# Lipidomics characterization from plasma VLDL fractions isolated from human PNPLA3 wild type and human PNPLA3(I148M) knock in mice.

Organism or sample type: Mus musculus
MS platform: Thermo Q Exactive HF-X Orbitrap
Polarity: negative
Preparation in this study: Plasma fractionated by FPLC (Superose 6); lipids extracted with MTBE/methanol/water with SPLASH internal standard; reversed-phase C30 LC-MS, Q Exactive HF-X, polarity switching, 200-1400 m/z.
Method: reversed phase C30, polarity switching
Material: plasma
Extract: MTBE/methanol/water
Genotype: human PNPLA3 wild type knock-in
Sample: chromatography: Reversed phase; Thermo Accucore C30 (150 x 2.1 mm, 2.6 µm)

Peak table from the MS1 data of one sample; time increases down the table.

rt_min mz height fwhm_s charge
10.51 845.590 9.3e4 12 -
10.51 838.949 8.3e4 58 -
10.51 280.090 7.5e4 8 -
10.51 582.909 7.0e4 11 -
10.51 552.942 6.5e4 15 -
10.53 396.891 6.6e4 7 -
10.53 346.997 5.8e4 10 -
10.54 244.055 1.6e5 11 -
10.54 311.169 8.4e4 58 -
10.56 248.729 9.8e4 4 -
10.56 249.214 9.8e4 4 -
10.56 500.907 6.8e4 11 -
10.56 236.930 6.7e4 12 -
10.56 514.921 4.4e4 8 -
10.57 208.073 8.8e4 82 -
10.57 472.936 8.0e4 9 -
10.57 357.064 6.6e4 14 -
10.57 334.027 5.3e4 7 -
10.59 304.914 8.2e4 19 -
10.59 247.795 7.7e4 25 -
10.60 244.114 9.9e4 20 -
10.60 249.116 8.8e4 12 -
10.60 550.945 8.4e4 40 -
10.62 590.898 5.3e4 12 -
10.63 249.964 8.0e4 6 -
10.64 466.945 5.5e4 8 -
10.67 238.008 9.9e4 77 -
10.67 225.897 7.4e4 6 -
10.69 248.828 1.3e5 16 -
10.69 314.909 1.1e5 4 -
10.69 317.097 5.3e4 14 -
10.72 242.176 1.3e5 73 -
10.72 280.090 6.0e4 8 -
10.75 224.922 1.1e5 13 -
10.75 248.933 1.1e5 7 -
10.75 299.098 7.2e4 16 -
10.75 294.954 6.9e4 8 -
10.76 248.729 9.5e4 10 -
10.76 250.980 8.3e4 29 -
10.78 484.955 8.7e4 19 -
10.79 249.964 7.2e4 7 -
10.82 838.948 1.2e5 4 -
10.82 727.601 8.1e4 21 -
10.82 353.955 7.7e4 11 -
10.82 656.822 7.4e4 4 -
10.82 372.127 7.0e4 14 -
10.84 550.881 8.7e4 13 -
10.84 624.859 7.7e4 20 -
10.84 367.135 6.2e4 14 -
10.85 249.119 9.2e4 12 -
10.87 262.990 8.3e4 36 -
10.87 231.048 5.8e4 8 -
10.88 237.076 8.4e4 20 -
10.88 484.955 8.1e4 9 -
10.91 316.961 4.5e4 11 -
10.92 840.946 9.3e4 5 -
10.92 299.098 7.0e4 5 -
10.94 500.906 5.4e4 8 -
10.95 845.590 9.7e4 8 -
10.97 362.876 8.8e4 13 -
10.97 582.909 6.6e4 41 -
11.00 224.921 1.2e5 12 -
11.00 304.914 7.8e4 26 -
11.03 346.997 7.5e4 11 -
11.03 846.592 5.9e4 9 -
11.06 236.930 9.3e4 17 -
11.07 250.160 1.0e5 104 -
11.10 367.135 8.1e4 7 -
11.10 550.880 6.7e4 18 -
11.12 248.937 1.5e5 5 -
11.12 552.942 8.3e4 9 -
11.12 484.955 6.9e4 6 -
11.13 248.729 1.4e5 10 -
11.13 249.214 9.3e4 4 -
11.13 247.795 8.3e4 34 -
11.13 540.857 8.2e4 24 -
11.13 482.957 8.0e4 25 -
11.13 253.145 7.5e4 12 -
11.15 756.946 6.8e4 5 -
11.16 249.118 1.0e5 12 -
11.16 536.864 8.0e4 19 -
11.16 219.098 6.4e4 15 -
11.22 330.112 9.6e4 30 -
11.22 640.810 7.2e4 27 -
11.22 688.958 6.9e4 5 -
11.22 369.103 5.4e4 6 -
11.23 224.925 1.5e5 14 -
11.23 403.093 7.9e4 19 -
11.23 200.919 6.8e4 21 -
11.23 237.076 6.8e4 12 -
11.23 735.582 6.3e4 16 -
11.25 248.831 1.0e5 23 -
11.26 814.602 6.1e4 12 -
11.28 378.919 1.9e5 56 -
11.28 346.997 8.4e4 12 -
11.29 249.964 9.9e4 21 -
11.31 362.941 6.6e4 12 -
11.31 582.883 6.4e4 11 -
11.32 236.930 1.3e5 15 -
11.32 466.945 7.8e4 20 -
11.32 250.981 7.8e4 12 -
11.32 362.876 6.8e4 11 -
11.32 317.097 6.1e4 9 -
11.34 224.921 1.4e5 30 -
11.34 231.049 5.8e4 10 -
11.35 230.041 7.0e4 27 -
11.37 219.098 6.7e4 13 -
11.37 458.894 6.0e4 27 -
11.37 245.989 5.8e4 5 -
11.40 443.151 6.2e4 24 -
11.41 249.023 1.4e5 90 -
11.41 253.145 7.7e4 21 -
11.41 688.958 7.0e4 10 -
11.43 372.127 5.7e4 9 -
11.44 735.583 7.3e4 7 -
11.44 453.431 5.7e4 4 -
11.46 339.904 1.0e5 53 -
11.46 208.073 7.3e4 18 -
11.47 229.050 9.4e4 8 -
11.48 257.939 1.4e5 86 -
11.48 250.980 9.9e4 14 -
11.48 311.169 9.3e4 73 -
11.48 484.955 7.2e4 17 -
11.48 316.961 4.8e4 8 -
11.51 372.127 6.7e4 4 -
11.54 299.098 9.9e4 33 -
11.56 280.090 7.0e4 17 -
11.57 814.602 8.3e4 6 -
11.59 701.585 6.2e4 9 -
11.60 403.093 9.0e4 42 -
11.60 346.998 5.6e4 8 -
11.62 540.857 7.7e4 11 -
11.63 343.124 1.1e5 29 -
11.63 248.829 1.1e5 28 -
11.65 301.526 7.1e4 25 -
11.66 249.964 9.4e4 8 -
11.66 726.646 7.8e4 13 -
11.66 200.919 7.2e4 15 -
11.66 467.949 5.7e4 6 -
11.68 208.073 9.8e4 9 -
11.68 472.936 5.9e4 11 -
11.69 446.906 1.3e5 25 -
11.74 688.960 7.6e4 6 -
11.75 248.937 1.7e5 9 -
11.75 652.829 7.9e4 10 -
11.75 362.876 7.6e4 18 -
11.75 582.909 7.1e4 31 -
11.76 224.923 1.4e5 37 -
11.76 314.909 7.7e4 17 -
11.76 325.184 6.2e4 7 -
11.76 397.369 5.7e4 17 -
11.78 514.922 5.6e4 7 -
11.81 249.119 9.9e4 11 -
11.81 237.076 8.7e4 11 -
11.84 482.957 8.9e4 32 -
11.85 642.806 8.1e4 15 -
11.85 550.945 6.4e4 14 -
11.85 634.882 5.4e4 6 -
11.88 249.964 9.9e4 19 -
11.90 346.997 7.4e4 7 -
11.90 294.179 7.2e4 9 -
11.90 414.985 5.0e4 13 -
11.91 209.154 4.7e4 14 -
11.93 624.860 1.1e5 26 -
11.93 652.829 8.9e4 18 -
11.94 396.892 7.4e4 13 -
11.96 838.949 1.0e5 19 -
11.96 304.914 7.7e4 22 -
11.96 920.951 6.7e4 8 -
11.97 384.948 9.6e4 95 -
11.99 224.923 1.2e5 18 -
11.99 472.936 5.7e4 5 -
12.00 610.843 8.1e4 26 -
12.01 249.014 1.2e5 16 -
12.01 701.586 6.8e4 8 -
12.03 720.591 1.5e5 22 -
12.03 249.214 7.6e4 4 -
12.03 732.627 7.5e4 4 -
12.03 634.882 6.0e4 8 -
12.04 721.587 1.2e5 20 -
12.04 640.810 8.4e4 21 -
12.04 285.909 6.0e4 6 -
12.04 212.965 5.2e4 24 -
12.09 514.894 1.3e5 26 -
12.09 452.923 1.3e5 94 -
12.09 362.942 9.5e4 8 -
12.09 353.955 9.4e4 24 -
12.09 562.875 8.9e4 17 -
12.12 843.594 9.1e4 19 -
12.12 287.069 8.1e4 18 -
12.12 443.151 7.4e4 18 -
12.13 243.060 9.2e4 102 -
12.13 230.041 6.6e4 23 -
12.15 726.644 1.1e5 41 -
12.15 237.076 8.7e4 7 -
12.15 582.882 8.2e4 9 -
12.15 600.919 4.8e4 10 -
12.16 747.568 1.9e5 8 1
12.16 248.830 1.2e5 70 -
12.16 314.909 5.9e4 11 -
12.18 656.823 1.2e5 48 -
12.18 550.945 7.9e4 6 -
12.18 552.943 7.7e4 6 -
12.19 294.954 8.3e4 26 -
12.21 576.816 1.1e5 12 -
12.21 616.870 8.6e4 12 -
12.22 568.891 1.9e5 18 -
12.22 504.876 1.8e5 12 -
12.22 249.214 1.3e5 9 -
12.22 542.831 1.2e5 11 -
12.22 453.432 1.1e5 21 -
12.22 727.601 9.0e4 16 -
12.22 735.583 8.5e4 41 -
12.23 540.833 1.5e5 11 -
12.23 564.896 1.3e5 11 -
12.23 397.369 1.0e5 18 -
12.23 425.401 9.9e4 22 -
12.23 467.448 9.7e4 17 -
12.23 455.411 8.8e4 61 -
12.23 481.464 8.6e4 10 -
12.23 622.796 8.1e4 11 -
12.23 245.989 6.1e4 6 -
12.25 590.833 1.9e5 11 -
12.25 688.958 1.6e5 19 -
12.25 538.837 1.4e5 8 -
12.25 438.949 9.6e4 11 -
12.25 420.940 5.3e4 7 -
12.27 530.934 1.6e5 12 -
12.27 570.825 1.5e5 11 -
12.27 558.869 1.2e5 11 -
12.27 510.866 1.2e5 11 -
12.27 278.111 1.1e5 19 -
12.27 358.086 1.1e5 30 -
12.27 582.844 1.0e5 6 -
12.27 812.629 1.0e5 33 -
12.27 544.827 9.3e4 9 -
12.27 598.858 8.8e4 10 -
12.27 530.812 5.2e4 4 -
12.28 470.913 1.8e5 13 -
12.28 357.064 1.6e5 14 -
12.28 519.919 1.6e5 11 -
12.28 503.907 1.5e5 12 -
12.28 770.961 1.3e5 12 -
12.28 458.956 1.3e5 4 -
12.28 528.814 1.2e5 8 -
12.28 600.854 1.2e5 11 -
12.28 496.850 1.2e5 11 -
12.28 262.989 1.2e5 17 -
12.28 424.934 1.1e5 11 -
12.28 690.956 9.7e4 16 -
12.28 844.949 9.4e4 15 -
12.28 528.938 8.7e4 11 -
12.28 544.852 8.6e4 10 -
12.28 236.106 8.0e4 13 -
12.28 515.925 7.2e4 11 -
12.28 699.618 6.9e4 11 -
12.28 218.078 6.1e4 17 -
12.28 221.154 5.3e4 14 -
12.29 480.961 2.0e5 12 -
12.29 439.416 1.3e5 17 -
12.29 238.008 1.1e5 37 -
12.29 407.169 9.7e4 8 -
12.29 488.949 9.3e4 10 -
12.29 620.799 9.3e4 11 -
12.29 342.053 6.9e4 4 -
12.29 237.087 6.3e4 8 -
12.29 568.830 5.5e4 6 -
12.31 534.930 1.3e5 19 -
12.31 462.889 1.0e5 11 -
12.31 413.091 9.8e4 18 -
12.31 372.127 8.2e4 38 -
12.31 345.983 5.6e4 6 -
12.32 212.979 1.8e5 19 -
12.32 526.817 1.4e5 11 -
12.32 443.152 1.4e5 6 -
12.32 602.853 1.3e5 15 -
12.32 521.916 1.3e5 10 -
12.32 551.883 1.2e5 11 -
12.32 250.160 1.0e5 6 -
12.32 483.443 9.9e4 5 -
12.32 778.639 9.8e4 13 -
12.32 247.795 8.9e4 6 -
12.32 485.959 8.9e4 10 -
12.32 537.868 8.0e4 11 -
12.32 300.082 7.9e4 33 -
12.32 414.125 7.6e4 17 -
12.34 474.907 1.7e5 13 -
12.34 454.901 1.4e5 11 -
12.34 722.618 1.3e5 9 1
12.34 253.145 1.3e5 15 -
12.34 553.881 1.3e5 11 -
12.34 355.087 1.3e5 32 -
12.34 507.208 1.1e5 11 -
12.34 918.615 1.1e5 9 -
12.34 455.152 1.1e5 17 -
12.34 434.981 1.0e5 13 -
12.34 488.862 9.6e4 11 -
12.34 496.973 9.4e4 12 -
12.34 524.908 8.6e4 9 -
12.34 510.891 8.1e4 11 -
12.34 209.154 8.1e4 20 -
12.34 436.978 7.6e4 11 -
12.34 287.098 7.5e4 10 -
12.34 543.028 5.9e4 7 -
12.34 216.118 4.7e4 7 -
12.35 566.893 1.6e5 12 -
12.35 208.072 1.5e5 14 -
12.35 541.862 1.3e5 10 -
12.35 236.930 1.3e5 54 -
12.35 457.167 9.1e4 11 -
12.35 701.585 8.9e4 58 -
12.35 411.385 8.2e4 15 -
12.37 813.599 1.8e5 18 -
12.37 200.919 9.9e4 14 -
12.37 344.091 8.4e4 12 -
12.38 474.933 1.1e5 13 -
12.38 369.103 1.0e5 12 -
12.38 313.047 8.9e4 5 -
12.40 224.923 1.1e5 17 -
12.40 876.523 1.1e5 9 -
12.40 552.943 1.1e5 33 -
12.40 315.082 8.5e4 20 -
12.40 793.630 7.6e4 5 -
12.40 386.130 7.1e4 23 -
12.41 608.846 1.7e5 17 -
12.41 249.964 1.3e5 12 -
12.41 652.829 1.2e5 44 -
12.41 814.602 1.2e5 12 -
12.41 640.810 9.4e4 57 -
12.41 616.870 8.0e4 8 -
12.41 287.069 7.9e4 5 -
12.41 245.989 7.1e4 7 -
12.41 638.814 4.4e4 5 -
12.42 325.184 9.5e4 34 -
12.42 610.843 7.9e4 33 -
12.42 342.053 7.7e4 5 -
12.44 337.906 1.8e5 103 -
12.44 403.093 8.5e4 29 -
12.46 362.942 7.5e4 15 -
12.49 762.509 1.3e5 6 -
12.49 582.882 6.5e4 27 -
12.50 304.914 8.0e4 11 -
12.51 236.930 1.4e5 8 -
12.51 317.966 1.1e5 7 -
12.53 249.120 9.6e4 12 -
12.56 231.048 6.6e4 11 -
12.56 457.168 5.6e4 6 -
12.57 384.948 7.9e4 17 -
12.57 634.881 4.9e4 9 -
12.57 483.443 4.9e4 4 -
12.59 350.868 1.8e5 4 -
12.59 312.911 1.5e5 21 -
12.59 250.981 1.0e5 71 -
12.59 301.528 5.2e4 14 -
12.60 249.119 1.0e5 33 -
12.60 250.160 8.2e4 16 -
12.60 590.898 7.2e4 14 -
12.62 642.808 6.6e4 10 -
12.62 522.911 6.6e4 7 -
12.62 425.400 5.9e4 11 -
12.62 287.098 5.8e4 11 -
12.63 770.961 7.2e4 13 -
12.63 208.049 5.6e4 10 -
12.66 339.904 9.5e4 53 -
12.66 249.964 9.0e4 6 -
12.66 853.579 7.7e4 12 -
12.66 357.117 7.2e4 6 -
12.68 554.938 5.3e4 11 -
12.71 257.939 1.6e5 47 -
12.71 492.856 8.2e4 9 -
12.71 346.997 7.5e4 56 -
12.71 658.820 6.5e4 9 -
12.72 852.576 1.4e5 12 -
12.72 649.554 1.2e5 24 -
12.72 237.076 9.9e4 34 -
12.72 814.601 7.6e4 14 -
12.72 414.125 7.5e4 19 -
12.74 353.955 8.1e4 42 -
12.74 616.871 6.7e4 13 -
12.74 514.921 5.4e4 7 -
12.75 249.963 1.3e5 11 -
12.75 248.730 1.2e5 50 -
12.75 280.090 8.6e4 49 -
12.75 235.919 7.8e4 19 -
12.75 467.947 5.1e4 8 -
12.76 455.152 6.8e4 25 -
12.76 371.901 5.1e4 7 -
12.78 218.078 7.8e4 6 -
12.78 287.070 6.2e4 19 -
12.79 446.907 1.5e5 32 -
12.81 300.082 5.9e4 11 -
12.81 231.048 4.9e4 9 -
12.84 224.917 1.3e5 20 -
12.84 838.949 1.0e5 42 -
12.84 540.924 7.7e4 9 -
12.84 576.882 6.0e4 6 -
12.85 239.903 5.6e4 13 -
12.87 500.907 1.0e5 11 -
12.88 870.549 9.3e4 14 -
12.88 248.827 9.3e4 14 -
